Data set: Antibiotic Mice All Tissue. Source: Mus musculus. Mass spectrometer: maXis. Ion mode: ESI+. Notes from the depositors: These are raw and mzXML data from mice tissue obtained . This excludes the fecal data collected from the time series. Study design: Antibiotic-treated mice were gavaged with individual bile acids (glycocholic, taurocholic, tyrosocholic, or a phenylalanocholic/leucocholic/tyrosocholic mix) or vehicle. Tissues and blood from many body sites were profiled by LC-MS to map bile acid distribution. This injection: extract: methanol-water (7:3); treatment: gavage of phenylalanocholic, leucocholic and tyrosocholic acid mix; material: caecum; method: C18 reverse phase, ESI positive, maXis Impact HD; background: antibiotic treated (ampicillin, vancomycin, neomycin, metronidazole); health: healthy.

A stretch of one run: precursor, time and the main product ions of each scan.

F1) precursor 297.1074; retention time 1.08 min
91.052:5 103.052:7 104.056:4 105.069:5 107.011:5 115.054:5 119.049:8 120.051:4 121.062:4 122.030:4 122.070:5 123.023:5 123.043:24 126.053:6 130.064:6 132.076:4 136.074:33 137.075:7 142.018:5 149.046:17 152.053:6 162.059:5 166.071:100 167.056:23 174.087:4 176.078:4 180.083:6 194.161:4 216.100:8 234.112:8

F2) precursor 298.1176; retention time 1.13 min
80.964:5 95.014:6 97.067:6 105.064:5 110.033:5 118.058:5 121.040:5 123.045:20 130.060:11 132.079:8 135.071:5 136.078:61 137.085:8 144.076:5 148.050:5 149.048:48 153.040:16 166.072:100 167.066:20 169.075:5 182.085:7 187.058:7 234.111:12 262.113:5 272.134:5

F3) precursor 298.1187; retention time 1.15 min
87.033:5 91.053:7 98.957:7 101.075:6 103.052:10 110.031:10 110.068:6 119.051:8 120.084:5 123.042:6 129.059:6 131.050:6 132.079:5 134.018:6 134.070:5 136.078:11 140.078:5 149.045:53 153.038:9 153.106:5 156.076:6 157.037:7 166.073:100 167.057:41 167.121:6 173.081:5 176.998:5 189.065:5 203.022:6 220.087:8 234.117:14

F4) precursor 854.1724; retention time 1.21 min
83.052:5 133.105:6 179.055:5 187.116:4 187.145:22 209.064:5 215.136:6 233.150:100 234.155:17 249.100:4 318.078:4 622.033:15

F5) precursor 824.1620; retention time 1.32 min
132.100:29 163.061:7 168.068:5 169.068:7 203.019:5 203.138:47 204.087:6 204.135:7 205.145:8 218.099:6 287.134:6 300.051:7 333.159:6 343.077:7 383.104:7 430.211:6 510.173:5 621.932:6 622.029:100 622.638:6 623.031:17 630.241:7

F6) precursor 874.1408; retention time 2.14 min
97.032:6 128.041:8 148.112:5 163.063:5 166.085:24 167.097:5 204.089:10 207.106:5 207.126:6 233.083:5 253.117:100 254.120:8 274.094:5 402.139:5 457.123:6 622.030:46 623.017:6 624.043:6 855.253:6

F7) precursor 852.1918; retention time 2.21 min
85.030:5 100.023:5 102.054:5 127.037:6 132.101:5 163.059:5 185.168:11 186.073:9 204.085:17 210.091:4 213.157:5 231.170:100 232.168:17 233.147:9 241.114:5 269.110:5 283.166:5 366.134:8 423.230:6 491.157:5 497.221:5 519.214:5 573.110:6 621.936:4 621.971:5 622.026:34 623.044:5 657.225:5 670.191:5 690.274:5

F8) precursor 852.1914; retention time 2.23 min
115.042:5 132.101:6 186.077:7 228.143:5 229.167:4 231.170:100 232.172:18 512.147:5 622.023:26 623.041:7

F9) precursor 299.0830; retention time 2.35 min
84.082:9 115.091:6 116.066:7 120.078:6 126.054:9 130.089:8 136.063:100 137.066:17 140.080:6 175.120:5 210.112:4 250.092:6 253.155:4 297.140:13

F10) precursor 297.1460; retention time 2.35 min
81.030:5 82.064:5 84.082:12 85.083:4 95.999:4 99.045:4 110.071:7 116.064:6 119.036:17 122.023:4 126.055:12 130.047:4 132.079:9 136.063:100 137.043:8 137.062:11 144.042:5 146.030:5 147.111:4 150.106:7 152.120:4 160.074:4 162.093:12 187.112:6 190.085:7 208.050:5 211.133:6 244.176:4 254.119:5 280.148:4 297.142:6

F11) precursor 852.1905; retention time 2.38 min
86.096:13 97.029:4 116.069:27 138.056:6 177.102:5 185.170:4 187.102:4 190.049:4 204.087:15 213.152:5 226.069:4 229.068:4 229.120:5 229.154:67 230.156:14 231.087:5 231.127:8 231.170:100 232.175:11 233.148:10 245.074:4 317.172:4 366.138:7 394.174:4 404.224:5 409.234:6 444.084:4 483.196:4 561.164:4 622.029:38 623.057:4 631.332:5 840.252:4

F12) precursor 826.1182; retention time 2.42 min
188.070:54 189.073:6 205.096:20 622.027:100 623.028:14

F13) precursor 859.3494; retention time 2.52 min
138.053:5 145.047:7 163.061:57 168.065:5 173.091:22 186.077:6 204.087:100 205.087:5 274.142:5 325.112:19 366.140:41 367.140:8 431.220:8 454.219:14 454.720:6 455.214:4 487.161:4 501.268:9 528.194:17 532.263:10 533.278:4 535.246:6 690.253:7 704.262:6 704.347:60 705.350:16 706.356:6 852.302:6

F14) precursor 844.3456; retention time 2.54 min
127.039:8 138.062:9 145.049:8 163.060:55 164.063:7 168.068:11 173.092:23 186.077:7 204.086:100 205.086:11 229.155:7 295.106:9 296.098:4 325.113:18 329.167:6 343.126:4 366.138:41 367.141:8 384.944:4 431.222:5 457.143:4 501.274:7 503.771:4 528.198:17 532.252:11 533.259:8 609.289:5 690.240:8 704.345:49 705.341:15 706.358:5

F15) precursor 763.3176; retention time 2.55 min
115.037:5 126.053:6 127.043:5 138.056:9 145.051:11 163.061:30 168.064:10 173.092:28 186.081:6 204.086:100 205.092:9 274.138:9 295.102:7 329.182:6 366.137:20 433.221:5 501.270:7 532.258:7 704.347:31 705.348:10 706.338:4

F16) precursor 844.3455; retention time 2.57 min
127.038:8 138.052:8 145.049:23 163.061:40 168.061:14 173.093:23 186.078:16 187.105:11 204.086:100 205.090:13 274.136:15 275.160:6 277.089:6 295.093:16 324.139:10 325.111:13 336.095:6 366.136:41 367.142:6 387.183:5 431.206:8 432.229:6 434.183:7 471.210:6 501.259:12 528.211:6 529.194:11 532.207:6 532.274:11 548.273:6 601.227:6 690.240:6 704.346:29 705.340:17 706.249:5 822.283:5

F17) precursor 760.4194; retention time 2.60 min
97.023:7 126.058:16 127.034:15 138.054:14 163.065:7 168.067:9 173.092:31 204.087:57 215.126:7 226.117:8 265.088:8 274.144:22 301.188:10 324.129:22 325.136:7 326.137:8 329.143:9 329.180:15 345.174:13 347.195:7 368.107:8 373.178:12 374.184:7 390.202:20 407.165:9 443.184:7 484.223:8 497.140:7 501.243:12 532.255:8 533.272:11 589.340:8 597.316:8 614.315:7 704.339:10 760.424:100

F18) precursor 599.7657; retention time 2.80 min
127.037:9 129.103:10 136.075:100 137.077:15 145.048:11 175.071:13 187.105:6 192.068:6 197.096:6 201.091:7 203.068:9 208.059:7 213.088:7 213.123:12 215.111:8 215.130:8 226.122:8 235.142:10 243.138:10 259.097:7 263.139:11 272.168:6 274.087:12 295.120:6 302.076:6 312.193:12 320.120:11 338.127:6 348.123:29 349.121:10 366.133:28 367.129:10 373.138:12 373.172:9 422.183:7 466.203:7

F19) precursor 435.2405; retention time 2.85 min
102.053:10 116.072:9 120.083:11 129.101:14 140.069:27 141.104:8 158.085:8 159.112:9 162.055:16 168.066:9 169.096:10 175.119:14 183.112:14 183.147:16 185.088:25 187.069:8 187.110:7 203.101:89 204.105:12 205.104:8 208.058:13 211.144:16 213.084:10 226.150:8 227.109:7 229.117:13 230.042:100 231.049:9 231.098:69 244.166:38 282.029:12 302.131:12 313.186:9 325.184:15 358.206:15 396.224:17

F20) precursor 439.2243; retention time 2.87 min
110.072:44 143.118:54 162.102:4 171.113:20 190.096:5 199.108:17 215.139:100 216.142:9 221.103:13 227.103:23 230.044:5 235.119:7 239.115:8 249.098:10 267.108:28 268.113:6 334.188:6 352.195:13 354.173:28 354.677:8 356.147:23 357.149:5 378.140:15 379.149:4 396.152:23 397.155:7 424.146:22

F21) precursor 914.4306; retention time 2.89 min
229.154:11 243.110:5 316.186:5 357.148:4 444.182:4 444.247:4 454.168:5 471.194:10 472.193:4 484.179:4 488.215:6 501.204:6 548.174:5 558.290:4 565.200:8 582.232:17 583.224:6 599.251:20 600.256:6 624.237:6 634.222:6 635.212:8 641.260:5 651.249:9 652.233:16 653.236:5 668.276:11 669.256:42 670.265:12 686.285:44 687.285:16 688.288:4 729.352:4 896.424:6 897.415:10 914.431:100

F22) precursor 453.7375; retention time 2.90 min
86.095:7 102.055:16 120.079:46 129.101:16 130.048:14 136.075:100 147.114:10 155.080:11 156.077:11 157.093:7 169.063:7 173.057:10 175.074:27 175.118:33 185.054:10 187.111:10 213.120:8 215.136:11 216.102:8 223.108:19 226.117:9 229.155:15 233.162:18 234.150:9 235.143:21 236.145:9 241.087:7 243.106:7 244.128:13 245.076:7 261.159:13 286.187:11 291.171:8 373.171:8 390.241:14 436.723:8

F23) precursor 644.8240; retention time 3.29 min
158.094:11 169.099:12 186.086:20 186.124:16 187.075:5 197.090:17 198.089:5 214.118:100 215.127:10 232.141:33 245.081:8 285.156:33 286.158:5 301.113:12 311.172:5 316.113:12 345.225:7 383.158:15 400.183:26 401.182:5 413.125:6 416.259:12 430.154:19 431.164:5 484.198:7 501.231:9 511.220:11 512.204:10 529.231:23 530.219:11 600.304:5 602.324:17 603.332:8 611.265:7 628.291:15 629.305:6

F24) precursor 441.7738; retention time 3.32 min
101.070:16 110.074:18 116.068:24 120.080:35 129.100:18 136.075:21 147.111:23 157.094:15 177.055:47 183.108:27 183.147:24 185.132:18 186.125:15 198.087:14 200.106:18 200.142:31 201.129:24 211.142:27 213.117:32 214.122:18 215.139:71 228.133:68 229.115:19 230.131:18 242.151:15 246.113:14 264.123:33 279.168:16 339.202:65 340.210:24 357.178:100 358.186:37 374.235:21 387.197:19 405.201:42 406.206:16

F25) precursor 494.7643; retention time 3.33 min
110.072:33 116.068:27 130.047:56 136.074:77 148.043:48 162.022:27 171.113:21 172.061:25 173.124:29 179.047:28 183.151:24 187.106:41 189.036:31 197.130:21 203.068:22 213.123:71 214.190:32 215.136:77 217.116:94 229.203:40 233.062:25 235.145:30 245.126:33 246.123:26 247.079:100 265.085:45 275.073:87 311.168:21 317.116:21 349.161:26 351.169:33 448.231:27 452.260:32 466.269:86 467.282:22 493.190:36

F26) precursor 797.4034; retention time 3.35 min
145.049:7 169.098:19 186.124:17 188.038:7 203.106:14 204.081:9 213.120:9 215.137:31 244.135:8 268.166:18 269.171:8 286.142:10 314.203:10 316.113:14 335.097:7 357.183:7 395.151:13 397.202:17 398.214:8 415.193:10 416.176:7 454.234:12 466.191:12 482.302:12 483.296:7 484.200:28 486.229:7 528.283:6 537.266:6 555.285:24 556.286:9 583.272:100 584.276:40 585.275:11 599.347:13 797.398:14

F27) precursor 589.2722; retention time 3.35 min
86.093:6 116.072:4 157.133:100 158.138:9 175.118:5 185.128:70 185.163:11 186.131:9 201.125:12 203.099:5 213.120:6 213.159:9 215.136:7 217.083:5 228.128:5 229.118:11 229.152:13 230.113:5 239.179:4 243.132:4 245.140:4 252.146:4 284.200:6 310.176:13 342.184:4 348.172:4 357.174:6 358.159:5 409.225:4 471.250:4 587.040:4 587.124:5 587.304:5 587.350:5 589.276:8

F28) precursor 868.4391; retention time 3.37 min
169.097:4 201.085:4 215.138:15 240.167:6 268.165:21 314.209:5 387.153:7 454.227:5 468.244:5 482.296:21 555.241:13 556.249:6 626.318:10 627.311:4 654.214:4 654.308:100 655.314:36 656.316:6 868.443:36

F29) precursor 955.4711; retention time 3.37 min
169.098:4 215.138:13 240.166:7 268.162:7 269.168:7 284.129:5 314.214:4 474.188:19 475.184:7 482.297:32 483.303:11 555.274:5 642.234:4 642.281:8 643.287:5 713.344:10 723.326:12 724.341:4 741.341:100 742.340:33 743.354:10 955.476:53

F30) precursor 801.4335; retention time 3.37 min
185.129:11 203.102:60 215.137:11 243.133:11 274.139:23 286.175:27 314.167:13 326.168:20 344.179:24 355.169:8 357.212:34 387.220:8 397.207:54 398.210:10 415.216:78 416.221:12 427.249:14 468.240:31 469.245:9 486.256:48 487.255:20 500.308:22 510.296:17 528.300:78 529.304:13 530.303:9 554.324:12 571.344:17 572.358:9 581.327:30 582.329:10 583.273:10 599.339:100 600.341:36 799.383:17 801.437:19

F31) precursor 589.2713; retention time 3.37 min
86.095:8 136.077:9 157.135:80 158.135:9 162.058:9 185.128:100 185.164:18 186.128:7 186.169:9 187.118:8 190.047:14 192.059:8 199.108:8 201.125:15 215.143:13 217.083:8 217.127:10 226.115:10 229.145:11 230.161:10 231.060:9 239.178:12 241.119:8 243.137:7 244.134:11 284.190:16 301.124:9 309.123:7 310.171:20 326.163:8 387.223:11 441.192:8 475.196:7 586.310:15 587.130:12 587.362:10

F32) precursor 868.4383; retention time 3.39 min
172.040:7 186.126:7 187.065:8 193.066:7 201.084:10 203.097:7 207.060:8 215.141:32 229.155:9 230.153:7 240.134:7 251.102:6 267.103:7 268.164:45 309.098:8 316.087:8 357.183:6 379.194:7 387.149:15 427.108:7 441.187:7 454.234:11 468.250:8 473.182:7 482.288:17 555.243:13 556.232:7 565.154:7 626.317:9 636.304:8 654.309:100 655.314:44 656.327:8 866.286:8 866.487:12 868.443:24

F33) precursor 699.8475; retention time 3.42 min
109.027:4 116.071:5 129.104:18 155.083:4 162.052:5 177.086:4 187.080:5 187.104:9 190.047:5 207.064:4 208.062:5 213.123:4 229.119:9 229.155:100 230.152:11 241.144:6 298.131:4 310.180:6 320.110:4 334.094:11 351.199:4 352.096:4 357.249:8 362.168:5 373.117:5 439.188:4 458.244:4 485.753:4 493.280:5 544.254:5 567.292:4 699.844:11

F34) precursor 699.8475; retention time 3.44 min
129.103:7 173.090:5 185.139:5 185.165:5 190.051:10 201.088:5 204.088:5 208.064:7 213.125:16 222.075:4 229.154:100 230.122:5 230.155:15 342.199:5 352.106:10 357.245:10 358.203:5 407.234:5 424.214:5 455.228:5 501.261:4 512.269:4 690.843:5 697.342:5 699.847:17

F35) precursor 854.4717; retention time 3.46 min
187.104:10 200.104:15 200.149:6 229.160:6 243.108:7 244.094:7 300.152:7 314.149:7 328.161:9 339.159:6 356.195:14 396.221:9 425.172:11 427.230:9 437.156:6 442.200:12 493.288:10 494.272:6 510.268:12 523.281:8 527.292:20 538.261:22 539.257:7 540.244:6 540.322:12 555.289:68 556.291:25 557.297:7 623.347:12 640.377:13 651.347:58 652.340:18 668.368:100 669.378:37 670.382:12 854.479:24

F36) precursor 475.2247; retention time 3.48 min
110.072:9 120.081:10 129.104:5 136.075:100 137.081:8 156.077:31 193.098:6 201.122:8 202.087:6 215.136:4 221.091:11 229.117:5 235.120:23 246.090:8 253.130:81 254.131:10 261.159:4 265.118:33 266.123:6 267.115:6 292.131:13 293.112:8 313.154:6 323.092:19 324.098:5 350.135:8 391.161:9 439.187:4

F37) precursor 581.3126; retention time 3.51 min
145.098:6 173.093:10 185.130:5 197.128:14 215.139:100 216.141:10 225.122:9 243.133:28 244.135:7 286.175:7 298.177:5 308.160:12 326.170:26 327.175:5 344.181:12 351.201:5 369.216:5 379.198:22 397.208:27 398.215:6 415.218:9 510.296:5 563.286:36 564.288:11 565.281:4 581.316:5

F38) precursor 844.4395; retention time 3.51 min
177.053:19 185.099:13 187.107:10 201.121:16 207.065:12 209.068:12 227.100:20 229.154:10 231.102:13 244.126:10 263.143:10 288.154:16 292.130:12 292.200:12 313.185:19 314.138:20 331.193:21 355.163:74 356.161:12 442.191:28 459.223:11 468.247:34 540.270:13 555.277:22 557.292:100 558.291:12 627.290:16 642.318:38 643.314:15 644.317:42 737.382:17 755.394:30 756.389:25 757.389:10 826.435:10 844.443:68

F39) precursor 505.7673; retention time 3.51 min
84.082:7 86.097:4 116.069:10 120.079:5 129.103:27 136.079:12 156.075:4 162.059:4 201.124:8 205.096:4 209.088:5 213.160:4 215.138:6 218.051:4 223.108:9 224.117:11 229.155:100 230.156:12 235.080:21 242.181:4 252.106:22 253.097:7 262.115:5 272.086:8 276.102:5 277.159:4 367.133:11 368.149:4 385.171:5 403.178:4 404.228:6 453.284:6 454.163:7 503.289:4

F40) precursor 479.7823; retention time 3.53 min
86.096:17 129.101:4 147.113:10 185.164:100 186.168:11 187.071:9 202.081:9 213.159:25 228.135:8 229.117:10 246.180:7 283.138:5 297.155:5 299.171:4 300.155:24 301.153:6 315.166:6 328.187:9 333.213:17 414.200:7 430.230:5 447.256:19 448.260:4
